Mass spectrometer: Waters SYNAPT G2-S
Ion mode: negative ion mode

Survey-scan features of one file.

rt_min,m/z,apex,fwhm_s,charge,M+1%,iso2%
1.79,101.024,1.2e3,29,-,-,-
1.79,244.027,1.0e3,20,-,-,-
1.79,171.029,8.5e2,20,-,-,-
1.85,323.037,1.2e3,52,-,-,-
1.85,294.064,1.1e3,17,-,-,-
1.93,129.056,2.6e3,34,-,-,-
1.93,276.054,2.5e3,20,-,-,-
1.93,275.112,2.3e3,20,-,-,-
1.93,341.050,2.3e3,20,-,-,-
1.93,124.040,1.7e3,29,-,-,-
1.93,293.032,1.4e3,20,-,-,-
1.93,397.133,1.2e3,12,-,-,-
1.93,198.076,1.2e3,25,-,-,-
1.93,127.077,9.5e2,29,-,-,-
1.99,169.014,2.6e3,25,-,-,-
1.99,355.065,2.2e3,46,-,-,-
1.99,335.042,2.1e3,16,-,-,-
1.99,354.081,2.0e3,34,-,-,-
1.99,246.007,2.0e3,25,-,-,-
1.99,231.086,1.8e3,29,-,-,-
1.99,314.134,1.5e3,16,-,-,-
1.99,403.122,1.4e3,25,-,-,-
2.05,353.086,2.5e3,21,-,-,-
2.05,393.138,2.2e3,29,-,-,-
2.05,391.122,2.1e3,21,-,-,-
2.05,367.065,1.9e3,21,-,-,-
2.05,387.091,1.7e3,21,-,-,-
2.05,288.018,1.7e3,33,-,-,-
2.05,348.114,1.7e3,38,-,-,-
2.05,271.081,1.7e3,25,-,-,-
2.05,218.013,1.5e3,20,-,-,-
2.05,154.060,1.4e3,29,-,-,-
2.05,431.152,1.4e3,29,-,-,-
2.05,233.102,1.1e3,17,-,-,-
2.13,447.185,2.8e3,17,-,-,-
2.13,189.076,2.4e3,25,-,-,-
2.13,258.043,2.2e3,29,-,-,-
2.13,429.101,2.1e3,21,-,-,-
2.13,152.035,1.8e3,41,-,-,-
2.13,309.118,1.8e3,29,-,-,-
2.13,349.131,1.7e3,38,-,-,-
2.13,443.114,9.9e2,29,-,-,-
2.13,166.050,6.9e2,37,-,-,-
2.19,333.027,2.7e3,34,-,-,-
2.19,317.032,2.4e3,17,-,-,-
2.19,225.076,2.3e3,29,-,-,-
2.19,228.087,2.0e3,25,-,-,-
2.19,195.029,1.3e3,29,-,-,-
2.27,169.050,2.5e3,33,-,-,-
2.27,203.092,1.7e3,24,-,-,-
2.27,201.076,1.4e3,21,-,-,-
2.27,405.209,1.3e3,46,-,-,-
2.27,428.122,1.2e3,29,-,-,-
2.27,433.170,1.0e3,34,-,-,-
2.33,159.066,2.8e3,34,-,-,-
2.33,401.106,2.5e3,45,-,-,-
2.48,383.095,2.4e3,42,1,28,-
2.48,355.047,1.6e3,16,-,-,-
2.48,332.117,1.6e3,21,-,-,-
2.48,150.032,1.5e3,21,-,-,-
2.48,443.118,9.6e2,34,-,-,-
2.48,596.136,9.2e2,24,-,-,-
2.54,153.092,2.6e3,29,-,-,-
2.54,197.128,2.3e3,21,-,-,-
2.54,409.152,2.1e3,24,-,-,-
2.54,391.158,1.4e3,37,-,-,-
2.54,345.118,1.1e3,61,-,-,-
2.62,347.133,2.7e3,49,-,-,-
2.62,411.091,2.2e3,29,-,-,-
2.62,305.105,2.0e3,17,-,-,-
2.62,419.153,1.9e3,61,-,-,-
2.62,425.106,1.7e3,29,-,-,-
2.62,330.136,1.3e3,34,-,-,-
2.62,429.136,1.2e3,51,-,-,-
2.68,245.138,2.7e3,22,-,-,-
2.68,439.123,2.5e3,50,-,-,-
2.68,285.134,2.2e3,41,-,-,-
2.68,393.175,1.9e3,17,-,-,-
2.68,441.136,1.6e3,37,-,-,-
2.68,459.184,1.2e3,17,-,-,-
2.68,157.014,9.7e2,20,-,-,-
2.68,375.163,7.5e2,29,-,-,-
2.76,177.055,2.3e3,17,-,-,-
2.76,190.051,1.9e3,17,-,-,-
2.76,331.102,1.8e3,20,-,-,-
2.76,307.138,1.7e3,17,-,-,-
2.76,369.116,1.7e3,37,-,-,-
2.76,241.107,1.6e3,41,-,-,-
2.76,318.100,1.3e3,41,-,-,-
2.76,409.111,1.2e3,37,-,-,-
2.76,404.162,1.1e3,41,-,-,-
2.76,453.137,1.0e3,17,-,-,-
2.76,344.115,9.5e2,22,-,-,-
2.76,461.202,9.4e2,79,-,-,-
2.82,329.032,2.6e3,29,-,-,-
2.82,443.153,1.6e3,41,-,-,-
2.90,351.067,2.2e3,17,-,-,-
2.90,308.116,1.9e3,29,-,-,-
2.96,589.190,1.6e3,33,-,-,-
3.01,111.081,2.1e3,24,-,-,-
3.01,320.116,2.0e3,49,-,-,-
3.09,571.143,1.2e3,33,-,-,-
3.09,254.994,9.5e2,33,-,-,-
3.09,384.075,7.3e2,44,-,-,-
3.15,477.135,6.1e2,40,-,-,-
3.15,499.085,6.0e2,42,-,-,-
3.23,147.045,2.7e3,20,-,-,-
3.23,237.075,2.5e3,17,-,-,-
3.23,331.138,2.3e3,17,-,-,-
3.23,263.103,2.1e3,40,-,-,-
3.23,213.113,1.7e3,42,-,-,-
3.23,197.118,1.7e3,29,-,-,-
3.23,391.142,1.4e3,42,-,-,-
3.23,315.181,1.3e3,32,-,-,-
3.23,459.186,1.1e3,42,-,-,-
3.23,299.021,9.2e2,20,-,-,-
3.23,295.116,7.2e2,82,-,-,-
3.29,232.059,2.5e3,20,-,-,-
3.29,360.137,2.4e3,29,-,-,-
3.29,303.107,2.3e3,20,-,-,-
3.29,181.087,2.1e3,17,-,-,-
3.29,371.131,2.1e3,20,-,-,-
3.29,443.153,1.9e3,42,-,-,-
3.29,455.190,1.4e3,15,-,-,-
3.29,435.091,1.3e3,24,-,-,-
3.29,311.021,1.2e3,29,-,-,-
3.29,346.131,1.1e3,20,-,-,-
3.29,273.169,1.1e3,25,-,-,-
3.29,367.103,1.1e3,13,-,-,-
3.29,193.086,8.9e2,24,-,-,-
3.29,407.133,7.8e2,60,-,-,-
3.29,231.031,7.0e2,40,-,-,-
3.37,389.143,1.6e3,25,-,-,-
3.37,299.023,1.4e3,20,-,-,-
3.37,497.199,1.3e3,49,-,-,-
3.37,249.077,1.2e3,15,-,-,-
3.37,393.117,1.2e3,17,-,-,-
3.37,549.165,1.1e3,24,-,-,-
3.37,256.120,8.0e2,25,-,-,-
3.37,317.032,7.3e2,37,-,-,-
3.37,370.077,6.7e2,20,-,-,-
3.37,451.212,6.5e2,40,-,-,-
3.37,111.009,6.3e2,37,-,-,-
3.37,315.050,6.1e2,32,-,-,-
3.37,327.144,5.2e2,25,-,-,-
3.37,463.153,4.5e2,20,-,-,-
3.37,329.159,4.3e2,20,-,-,-
3.43,431.151,2.5e3,17,-,-,-
3.43,149.061,1.9e3,25,-,-,-
3.43,427.159,1.7e3,40,-,-,-
3.43,159.103,1.7e3,32,-,-,-
3.43,269.138,1.3e3,49,-,-,-
3.43,207.102,8.4e2,35,-,-,-
3.43,271.027,8.1e2,32,-,-,-
3.43,215.128,7.9e2,44,-,-,-
3.43,227.091,6.1e2,57,-,-,-
3.43,235.061,5.6e2,40,-,-,-
3.43,264.108,4.5e2,28,-,-,-
3.49,245.093,2.6e3,25,-,-,-
3.49,490.171,2.5e3,25,-,-,-
3.49,297.043,2.0e3,17,-,-,-
3.49,451.121,1.9e3,33,1,33,-
3.49,497.186,1.9e3,25,-,-,-
3.49,199.133,1.5e3,40,-,-,-
3.49,332.117,1.5e3,28,-,-,-
3.49,162.023,1.5e3,28,-,-,-
3.49,291.085,1.4e3,17,-,-,-
3.49,307.115,1.2e3,28,-,-,-
3.49,251.091,1.2e3,44,-,-,-
3.49,333.191,1.2e3,40,-,-,-
3.49,267.159,1.1e3,45,-,-,-
3.49,181.123,6.5e2,37,-,-,-
3.49,433.203,5.4e2,65,-,-,-
3.57,253.107,2.6e3,20,-,-,-
3.57,275.023,2.1e3,17,-,-,-
3.57,209.081,2.0e3,28,-,-,-
3.57,313.165,1.7e3,28,-,-,-
3.57,419.097,9.4e2,40,-,-,-
3.57,444.160,9.2e2,24,-,-,-
3.57,473.201,8.5e2,57,-,-,-
3.57,287.187,8.1e2,40,-,-,-
3.57,497.238,7.8e2,40,-,-,-
3.57,448.189,7.5e2,32,-,-,-
3.57,261.074,7.2e2,44,-,-,-
3.57,519.107,4.2e2,25,-,-,-
3.63,407.191,2.4e3,45,-,-,-
3.63,421.170,2.4e3,32,-,-,-
3.63,467.152,1.2e3,37,-,-,-
3.63,163.075,1.2e3,28,-,-,-
3.63,280.117,1.0e3,12,-,-,-
3.63,320.152,5.6e2,28,-,-,-
3.71,217.048,1.0e3,25,-,-,-
3.71,457.168,9.2e2,40,-,-,-
3.71,316.084,6.8e2,28,-,-,-
3.71,348.146,6.3e2,77,-,-,-
3.71,387.128,6.1e2,65,-,-,-
3.71,465.138,5.9e2,44,-,-,-
3.71,349.185,4.7e2,41,-,-,-
3.71,403.231,4.6e2,24,-,-,-
3.77,285.169,2.7e3,20,-,-,-
3.77,318.137,1.5e3,40,-,-,-
3.77,333.154,1.3e3,25,-,-,-
3.77,493.206,1.3e3,37,-,-,-
3.77,251.128,1.1e3,20,-,-,-
3.77,297.170,1.0e3,20,-,-,-
3.77,423.127,7.7e2,33,-,-,-
3.77,233.081,4.0e2,52,-,-,-
3.85,301.036,2.4e3,20,-,-,-
3.85,355.102,2.2e3,32,-,-,-
3.85,273.006,1.9e3,15,-,-,-
3.85,413.106,1.5e3,12,-,-,-
3.85,392.178,1.5e3,20,-,-,-
3.85,403.099,1.1e3,25,-,-,-
3.85,235.098,1.0e3,40,-,-,-
3.85,316.121,9.0e2,65,-,-,-
3.91,471.198,2.1e3,24,-,-,-
3.91,181.087,1.8e3,33,-,-,-
3.91,213.112,1.3e3,12,-,-,-
3.91,205.088,1.2e3,25,-,-,-
3.91,313.038,9.5e2,65,-,-,-
3.91,479.152,7.0e2,33,-,-,-
3.91,515.208,5.2e2,49,-,-,-
3.96,549.116,2.3e3,20,-,-,-
3.96,305.100,2.2e3,15,-,-,-
3.96,292.118,1.5e3,33,-,-,-
3.96,393.211,1.2e3,12,-,-,-
3.96,513.191,1.1e3,25,-,-,-
3.96,617.104,9.1e2,20,-,-,-
3.96,461.199,8.6e2,57,-,-,-
3.96,517.091,7.2e2,24,-,-,-
3.96,247.096,6.5e2,35,-,-,-
3.96,297.133,6.0e2,28,-,-,-
3.96,242.942,4.2e2,40,-,-,-
4.04,281.101,2.5e3,20,-,-,-
4.04,499.216,2.2e3,17,-,-,-
4.04,495.110,2.2e3,17,-,-,-
4.04,267.122,1.9e3,17,-,-,-
4.04,222.974,1.9e3,12,-,-,-
4.04,187.134,1.6e3,20,-,-,-
4.04,389.217,1.6e3,25,-,-,-
4.04,357.118,1.2e3,24,-,-,-
4.04,483.184,1.2e3,25,-,-,-
4.04,303.085,8.6e2,15,-,-,-
4.04,319.079,5.9e2,17,-,-,-
4.04,331.075,5.0e2,33,-,-,-
4.10,293.101,2.0e3,21,-,-,-
4.10,179.071,1.8e3,25,-,-,-
4.10,231.052,1.1e3,41,-,-,-
4.10,195.103,7.8e2,37,-,-,-
4.10,261.007,5.8e2,37,-,-,-
4.18,201.022,2.7e3,25,-,-,-
4.18,217.144,2.5e3,25,-,-,-
4.18,303.053,2.0e3,17,-,-,-
4.18,419.092,8.5e2,20,-,-,-
4.18,499.178,4.2e2,57,-,-,-
4.24,309.132,2.2e3,37,-,-,-
4.24,413.216,2.1e3,15,-,-,-
4.24,397.148,1.3e3,25,-,-,-
4.24,353.086,1.0e3,28,-,-,-
4.24,409.055,9.2e2,28,-,-,-
4.24,331.175,8.2e2,57,-,-,-
4.24,607.234,4.0e2,24,-,-,-
4.24,419.190,3.5e2,25,-,-,-
4.32,540.209,2.1e3,15,-,-,-
4.32,181.087,1.8e3,15,-,-,-
4.32,322.132,1.5e3,40,-,-,-
4.32,451.122,1.1e3,28,-,-,-
4.32,151.076,5.9e2,28,-,-,-
4.38,539.247,2.3e3,41,1,27,-
4.38,242.996,1.5e3,25,-,-,-
4.38,310.107,1.2e3,24,-,-,-
4.38,289.068,5.8e2,73,-,-,-
4.44,455.188,2.5e3,12,-,-,-
4.44,421.110,2.4e3,15,-,-,-
4.44,355.047,1.3e3,12,-,-,-
4.44,271.026,9.9e2,12,-,-,-
4.44,356.115,8.6e2,52,-,-,-
4.44,467.154,4.5e2,24,-,-,-
4.44,421.170,3.7e2,32,-,-,-
4.52,441.139,1.4e3,28,-,-,-
4.52,407.136,9.7e2,53,-,-,-
4.52,289.108,8.5e2,24,-,-,-
4.52,318.136,7.2e2,21,-,-,-
4.52,335.147,5.1e2,42,-,-,-
4.57,411.126,2.7e3,37,1,30,-
4.57,259.027,1.8e3,40,-,-,-
4.57,281.102,1.7e3,21,-,-,-
4.57,371.133,1.6e3,21,-,-,-
4.57,497.199,1.2e3,52,-,-,-
4.57,209.118,1.2e3,37,-,-,-
4.57,415.197,5.6e2,17,-,-,-
4.57,111.008,4.4e2,106,-,-,-
4.57,345.093,2.9e2,40,-,-,-
4.65,387.183,2.1e3,17,-,-,-
4.65,334.132,1.9e3,40,-,-,-
4.65,395.187,6.0e2,37,-,-,-
4.65,235.095,5.8e2,40,-,-,-
4.65,381.153,3.5e2,28,-,-,-
4.71,423.164,1.9e3,12,-,-,-
4.71,367.082,1.8e3,20,-,-,-
4.71,574.193,1.1e3,28,-,-,-
4.71,247.074,7.5e2,32,-,-,-
4.71,491.154,3.6e2,20,-,-,-
4.79,359.079,1.8e3,15,-,-,-
4.79,447.124,1.8e3,32,-,-,-
4.79,277.164,1.1e3,24,-,-,-
4.79,333.191,5.6e2,60,-,-,-
4.85,340.084,2.7e3,12,-,-,-
4.85,495.144,2.5e3,17,-,-,-
4.85,130.966,1.1e3,93,-,-,-
4.85,393.156,5.7e2,33,-,-,-
4.85,339.142,5.0e2,44,-,-,-
4.91,485.070,2.2e3,20,1,34,-
4.91,357.117,2.1e3,12,-,-,-
4.91,445.166,8.6e2,60,-,-,-
4.91,309.096,4.4e2,20,-,-,-
4.99,495.221,2.2e3,25,-,-,-
4.99,541.263,1.7e3,28,-,-,-
4.99,367.135,1.0e3,33,-,-,-
4.99,451.139,9.4e2,17,-,-,-
4.99,257.176,9.1e2,48,-,-,-
4.99,501.193,6.6e2,48,-,-,-
4.99,619.204,4.5e2,37,-,-,-
4.99,609.252,2.8e2,28,-,-,-
5.05,372.109,2.1e3,13,-,-,-
5.05,393.237,1.7e3,24,-,-,-
5.05,293.103,1.2e3,32,-,-,-
5.05,409.184,1.2e3,24,-,-,-
5.05,345.099,7.5e2,28,-,-,-
5.05,313.038,4.7e2,17,-,-,-
5.13,267.160,2.5e3,17,-,-,-
5.13,183.102,1.7e3,24,-,-,-
5.13,291.123,1.4e3,25,-,-,-
5.13,611.263,8.1e2,17,-,-,-
5.13,211.907,2.2e2,33,-,-,-
5.19,137.097,2.5e3,28,-,-,-
5.19,181.087,1.7e3,28,-,-,-
5.19,447.186,1.5e3,20,-,-,-
5.19,239.128,1.4e3,28,-,-,-
5.19,535.212,1.3e3,17,-,-,-
5.19,377.178,6.9e2,24,-,-,-
5.19,289.885,5.6e2,65,-,-,-
5.19,146.961,4.8e2,138,-,-,-
5.19,339.866,2.3e2,32,-,-,-
5.27,471.146,4.1e2,48,-,-,-
5.27,495.177,4.0e2,20,-,-,-
5.27,287.185,3.4e2,25,-,-,-
5.27,240.902,2.0e2,35,-,-,-
5.27,107.050,1.7e2,40,-,-,-
5.32,387.200,2.8e3,23,-,-,-
5.32,515.057,2.7e3,25,-,-,-
5.32,561.053,2.6e3,25,-,-,-
5.32,361.149,2.0e3,25,-,-,-
5.32,625.998,1.5e3,25,-,-,-
5.32,399.128,1.5e3,41,-,-,-
5.32,181.123,1.2e3,17,-,-,-
5.32,497.236,1.1e3,37,-,-,-
5.32,377.083,8.6e2,28,-,-,-
5.38,333.092,2.1e3,15,-,-,-
5.38,331.115,1.4e3,15,-,-,-
5.38,475.196,1.4e3,15,-,-,-
5.38,195.913,7.5e2,65,-,-,-
5.38,397.859,5.3e2,60,-,-,-
5.38,404.164,4.7e2,20,-,-,-
5.46,239.091,2.6e3,20,-,-,-
5.46,149.060,2.5e3,28,-,-,-
5.46,145.930,1.8e3,77,-,-,-
5.46,271.154,1.3e3,16,-,-,-
5.46,427.120,3.1e2,36,-,-,-
5.52,174.956,2.8e3,90,-,-,-
5.52,272.096,1.5e3,25,-,-,-
5.52,248.960,1.1e3,37,-,-,-
5.52,507.144,1.1e3,16,-,-,-
5.52,235.925,9.5e2,45,-,-,-
5.52,180.973,9.4e2,23,-,-,-
5.52,243.879,6.1e2,28,-,-,-
5.52,242.943,5.9e2,60,-,-,-
5.52,167.918,3.6e2,48,-,-,-
5.60,451.155,2.4e3,21,-,-,-
5.60,361.185,2.0e3,20,-,-,-
5.60,477.171,1.6e3,20,-,-,-
5.60,239.902,1.2e3,90,-,-,-
5.60,281.149,1.2e3,20,-,-,-
5.60,101.941,7.9e2,25,-,-,-
5.60,151.923,7.5e2,48,-,-,-
5.60,498.202,5.8e2,41,-,-,-
5.60,333.132,5.1e2,28,-,-,-
5.66,320.153,2.6e3,28,-,-,-
5.66,361.149,2.4e3,17,-,-,-
5.66,265.144,1.7e3,25,-,-,-
5.66,181.086,1.5e3,25,-,-,-
5.66,495.221,1.4e3,15,-,-,-
5.66,207.102,1.4e3,40,-,-,-
5.66,205.087,8.4e2,25,-,-,-
5.66,344.019,6.2e2,24,-,-,-
5.66,499.177,4.9e2,53,-,-,-
5.66,316.946,4.9e2,80,-,-,-
5.66,223.133,4.1e2,13,-,-,-
5.74,421.149,1.9e3,37,-,-,-
5.74,134.061,1.1e3,25,-,-,-
